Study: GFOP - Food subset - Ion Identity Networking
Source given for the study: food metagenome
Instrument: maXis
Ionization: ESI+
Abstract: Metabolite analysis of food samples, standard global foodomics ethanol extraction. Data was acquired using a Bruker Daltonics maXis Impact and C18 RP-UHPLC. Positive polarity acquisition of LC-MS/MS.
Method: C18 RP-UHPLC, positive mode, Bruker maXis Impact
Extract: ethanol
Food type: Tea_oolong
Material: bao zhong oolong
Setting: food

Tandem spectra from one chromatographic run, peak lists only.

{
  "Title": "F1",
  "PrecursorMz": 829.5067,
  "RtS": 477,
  "productMz": [184.074, 185.078, 229.146, 313.276, 467.375, 507.412, 535.286, 645.471, 812.567, 826.514, 827.507, 829.510],
  "RelativeIntensity": [65, 5, 4, 6, 4, 3, 12, 3, 2, 3, 3, 100]
}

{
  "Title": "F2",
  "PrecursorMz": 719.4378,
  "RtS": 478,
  "productMz": [171.119, 184.074, 239.166, 313.274, 441.210, 442.218, 519.294, 520.291, 539.287, 657.369, 717.456, 719.436],
  "RelativeIntensity": [2, 4, 2, 4, 8, 3, 11, 2, 2, 2, 3, 100]
}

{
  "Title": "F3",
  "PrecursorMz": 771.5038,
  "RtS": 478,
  "productMz": [184.073, 351.275, 511.402, 512.398, 517.397, 518.404, 527.376, 535.414, 591.440, 592.453, 609.452, 610.455, 611.458, 771.505],
  "RelativeIntensity": [7, 3, 6, 4, 7, 3, 3, 4, 5, 3, 100, 44, 13, 25]
}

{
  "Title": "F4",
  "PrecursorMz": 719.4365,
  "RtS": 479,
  "productMz": [109.103, 147.118, 163.114, 165.127, 184.071, 203.056, 239.165, 239.236, 313.278, 335.250, 441.217, 442.204, 519.295, 520.299, 539.287, 540.291, 716.444, 717.431, 719.435],
  "RelativeIntensity": [2, 2, 2, 4, 7, 2, 3, 3, 12, 2, 9, 2, 11, 5, 5, 2, 2, 3, 100]
}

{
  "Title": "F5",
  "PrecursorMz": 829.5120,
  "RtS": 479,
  "productMz": [184.074, 185.077, 313.271, 314.275, 535.288, 536.292, 812.531, 826.515, 827.483, 829.509],
  "RelativeIntensity": [30, 2, 2, 1, 8, 2, 1, 1, 2, 100]
}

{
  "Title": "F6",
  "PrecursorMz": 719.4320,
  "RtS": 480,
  "productMz": [165.129, 184.074, 239.171, 239.238, 241.144, 313.274, 314.284, 335.256, 336.268, 441.208, 477.395, 519.296, 520.295, 539.287, 540.296, 577.530, 717.417, 719.436],
  "RelativeIntensity": [10, 12, 4, 7, 6, 33, 3, 3, 3, 21, 3, 7, 3, 7, 4, 3, 4, 100]
}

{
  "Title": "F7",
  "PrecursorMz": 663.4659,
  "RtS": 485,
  "productMz": [184.074, 185.075, 313.275, 663.467],
  "RelativeIntensity": [100, 3, 4, 89]
}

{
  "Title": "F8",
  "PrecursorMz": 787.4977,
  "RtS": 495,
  "productMz": [131.087, 145.101, 147.079, 157.097, 159.080, 159.115, 184.074, 185.076, 199.149, 201.128, 217.162, 255.171, 273.185, 274.188, 275.201, 313.272, 333.243, 335.260, 336.262, 347.223, 348.228, 607.438, 608.440, 625.448, 626.452, 752.517, 770.533, 771.535],
  "RelativeIntensity": [5, 7, 7, 6, 4, 5, 100, 6, 5, 5, 7, 8, 41, 13, 5, 6, 4, 36, 7, 26, 5, 20, 7, 7, 5, 8, 5, 6]
}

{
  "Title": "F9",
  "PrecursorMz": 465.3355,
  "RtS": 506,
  "productMz": [465.335],
  "RelativeIntensity": [100]
}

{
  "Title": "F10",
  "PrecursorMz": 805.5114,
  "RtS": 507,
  "productMz": [159.082, 184.074, 185.076, 271.171, 289.180, 290.183, 291.194, 335.258, 336.263, 347.222, 363.219, 623.430, 624.433, 625.437, 626.453, 802.526, 803.529],
  "RelativeIntensity": [4, 100, 6, 4, 19, 4, 10, 32, 5, 3, 13, 14, 7, 5, 3, 5, 5]
}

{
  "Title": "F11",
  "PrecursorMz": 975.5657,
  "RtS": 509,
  "productMz": [184.072, 313.270, 333.242, 335.258, 336.259, 339.291, 487.260, 612.471, 613.472, 681.346, 697.343, 972.556, 975.567],
  "RelativeIntensity": [2, 1, 1, 2, 2, 1, 1, 2, 1, 3, 3, 1, 100]
}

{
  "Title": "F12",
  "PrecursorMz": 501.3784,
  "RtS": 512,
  "productMz": [498.369, 499.377, 501.377],
  "RelativeIntensity": [4, 43, 100]
}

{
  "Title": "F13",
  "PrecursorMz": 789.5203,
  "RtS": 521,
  "productMz": [184.073, 185.076, 229.146, 261.221, 269.171, 275.202, 335.258, 336.263, 349.237, 529.387, 530.394, 569.422, 570.422, 609.450, 770.527],
  "RelativeIntensity": [100, 7, 5, 7, 4, 4, 37, 11, 4, 12, 4, 8, 4, 7, 4]
}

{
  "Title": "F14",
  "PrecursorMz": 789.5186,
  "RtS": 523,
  "productMz": [184.074, 185.077, 229.147, 261.226, 269.177, 275.198, 335.258, 336.262, 529.388, 530.392, 569.417, 570.424, 609.457, 770.531],
  "RelativeIntensity": [100, 5, 5, 4, 7, 6, 26, 7, 9, 5, 4, 3, 3, 3]
}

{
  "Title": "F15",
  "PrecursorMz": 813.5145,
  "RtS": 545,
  "productMz": [184.074, 185.077, 259.205, 261.221, 317.209, 333.242, 335.253, 336.259, 519.227, 519.293, 520.297, 521.300, 535.288, 536.290, 629.476, 630.478, 633.456, 753.467, 754.469, 813.513],
  "RelativeIntensity": [16, 1, 1, 1, 1, 1, 1, 1, 1, 8, 2, 1, 4, 2, 2, 1, 1, 2, 1, 100]
}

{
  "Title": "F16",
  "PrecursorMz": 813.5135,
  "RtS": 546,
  "productMz": [184.073, 185.078, 259.205, 260.213, 317.210, 335.260, 336.263, 519.294, 520.301, 521.295, 535.289, 536.291, 537.296, 629.479, 630.478, 633.445, 651.466, 753.466, 754.460, 811.499, 813.512],
  "RelativeIntensity": [15, 2, 1, 1, 1, 1, 1, 7, 2, 1, 6, 2, 1, 2, 1, 1, 1, 2, 1, 1, 100]
}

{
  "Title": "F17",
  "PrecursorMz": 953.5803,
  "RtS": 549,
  "productMz": [184.074, 259.205, 260.207, 313.272, 333.239, 334.245, 337.277, 589.479, 590.490, 591.492, 659.361, 660.377, 697.339, 698.344, 791.530, 813.514, 951.561, 953.581],
  "RelativeIntensity": [1, 1, 1, 1, 1, 1, 1, 1, 1, 1, 2, 1, 1, 1, 1, 1, 1, 100]
}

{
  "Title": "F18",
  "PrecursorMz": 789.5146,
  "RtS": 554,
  "productMz": [133.099, 184.074, 185.076, 186.076, 219.175, 275.199, 335.258, 336.263, 349.234, 350.239, 609.452, 610.452, 786.585],
  "RelativeIntensity": [4, 100, 15, 4, 34, 15, 25, 9, 11, 4, 22, 11, 4]
}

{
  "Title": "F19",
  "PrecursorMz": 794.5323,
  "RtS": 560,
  "productMz": [184.074, 185.078, 611.465, 612.471, 735.456, 736.461, 780.554, 794.535],
  "RelativeIntensity": [100, 4, 15, 6, 13, 6, 12, 12]
}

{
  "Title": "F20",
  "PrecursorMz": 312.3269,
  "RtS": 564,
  "productMz": [88.077, 312.327],
  "RelativeIntensity": [10, 100]
}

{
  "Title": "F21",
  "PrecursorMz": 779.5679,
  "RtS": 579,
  "productMz": [184.074, 185.077, 186.079, 241.195, 259.206, 260.209, 333.243, 341.306, 342.311, 617.516, 618.515, 757.556, 758.561],
  "RelativeIntensity": [100, 15, 5, 4, 20, 5, 12, 20, 4, 6, 3, 4, 10]
}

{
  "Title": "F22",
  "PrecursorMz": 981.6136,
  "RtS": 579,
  "productMz": [259.202, 333.245, 334.251, 341.309, 342.307, 697.332, 979.594, 981.613],
  "RelativeIntensity": [2, 2, 2, 3, 2, 2, 3, 100]
}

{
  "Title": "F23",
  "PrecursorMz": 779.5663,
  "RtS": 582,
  "productMz": [184.074, 185.077, 186.078, 757.562, 758.560],
  "RelativeIntensity": [100, 15, 6, 5, 11]
}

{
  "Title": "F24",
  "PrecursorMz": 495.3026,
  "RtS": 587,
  "productMz": [184.074, 495.302],
  "RelativeIntensity": [3, 100]
}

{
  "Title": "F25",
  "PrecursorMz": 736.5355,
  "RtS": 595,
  "productMz": [121.099, 184.070, 482.310, 736.534],
  "RelativeIntensity": [1, 1, 1, 100]
}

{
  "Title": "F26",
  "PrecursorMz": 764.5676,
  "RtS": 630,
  "productMz": [184.074, 190.900, 327.285, 335.262, 423.361, 764.565],
  "RelativeIntensity": [3, 3, 5, 4, 3, 100]
}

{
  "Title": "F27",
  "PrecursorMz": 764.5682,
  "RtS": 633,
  "productMz": [764.564],
  "RelativeIntensity": [100]
}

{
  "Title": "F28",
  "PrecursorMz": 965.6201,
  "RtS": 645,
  "productMz": [335.258, 336.265, 341.307, 342.308, 601.521, 681.351, 682.354, 687.392, 965.618],
  "RelativeIntensity": [1, 1, 2, 2, 1, 4, 1, 2, 100]
}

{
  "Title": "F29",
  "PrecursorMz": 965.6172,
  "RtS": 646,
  "productMz": [190.903, 965.620],
  "RelativeIntensity": [7, 100]
}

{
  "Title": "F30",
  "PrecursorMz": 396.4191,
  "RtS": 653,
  "productMz": [144.139, 396.420],
  "RelativeIntensity": [20, 100]
}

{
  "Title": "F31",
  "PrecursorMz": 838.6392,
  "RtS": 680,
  "productMz": [245.227, 262.250, 280.264, 281.271, 298.275, 382.375, 424.384, 613.477, 614.492, 626.588, 644.602, 645.611, 662.611, 663.620, 675.486, 680.614, 681.619, 838.638],
  "RelativeIntensity": [2, 4, 9, 2, 4, 2, 2, 3, 2, 1, 4, 2, 20, 6, 2, 15, 4, 100]
}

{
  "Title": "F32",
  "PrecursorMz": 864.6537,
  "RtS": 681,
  "productMz": [861.476, 862.485, 864.656],
  "RelativeIntensity": [6, 2, 100]
}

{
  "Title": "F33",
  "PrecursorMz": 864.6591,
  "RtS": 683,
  "productMz": [583.253, 861.476, 862.479, 864.655],
  "RelativeIntensity": [2, 12, 7, 100]
}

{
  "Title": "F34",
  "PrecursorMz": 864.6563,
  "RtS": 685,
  "productMz": [583.254, 605.238, 861.481, 862.485, 864.655],
  "RelativeIntensity": [1, 2, 15, 7, 100]
}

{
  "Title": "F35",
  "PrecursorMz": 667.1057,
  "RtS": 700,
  "productMz": [394.244, 652.104, 667.103],
  "RelativeIntensity": [6, 5, 100]
}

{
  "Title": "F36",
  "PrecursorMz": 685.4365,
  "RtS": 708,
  "productMz": [685.436],
  "RelativeIntensity": [100]
}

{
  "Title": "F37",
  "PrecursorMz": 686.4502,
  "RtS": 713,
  "productMz": [158.964, 591.376, 671.447, 683.429, 686.450],
  "RelativeIntensity": [4, 4, 4, 4, 100]
}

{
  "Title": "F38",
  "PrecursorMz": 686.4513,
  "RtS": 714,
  "productMz": [475.294, 670.776, 671.115, 671.444, 671.785, 683.432, 684.438, 686.449],
  "RelativeIntensity": [7, 6, 7, 4, 6, 5, 5, 100]
}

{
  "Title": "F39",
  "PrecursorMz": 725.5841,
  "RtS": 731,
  "productMz": [317.209, 318.210, 685.436, 686.440, 705.462, 705.794, 725.585],
  "RelativeIntensity": [62, 11, 7, 4, 5, 3, 100]
}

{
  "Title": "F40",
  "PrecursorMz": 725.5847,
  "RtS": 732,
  "productMz": [134.999, 317.208, 318.212, 319.217, 685.431, 686.453, 705.808, 725.584],
  "RelativeIntensity": [3, 75, 21, 3, 8, 3, 2, 100]
}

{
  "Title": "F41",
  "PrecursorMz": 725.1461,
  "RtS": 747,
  "productMz": [317.210, 452.281, 481.317, 685.433, 709.478, 725.150],
  "RelativeIntensity": [10, 8, 8, 10, 5, 100]
}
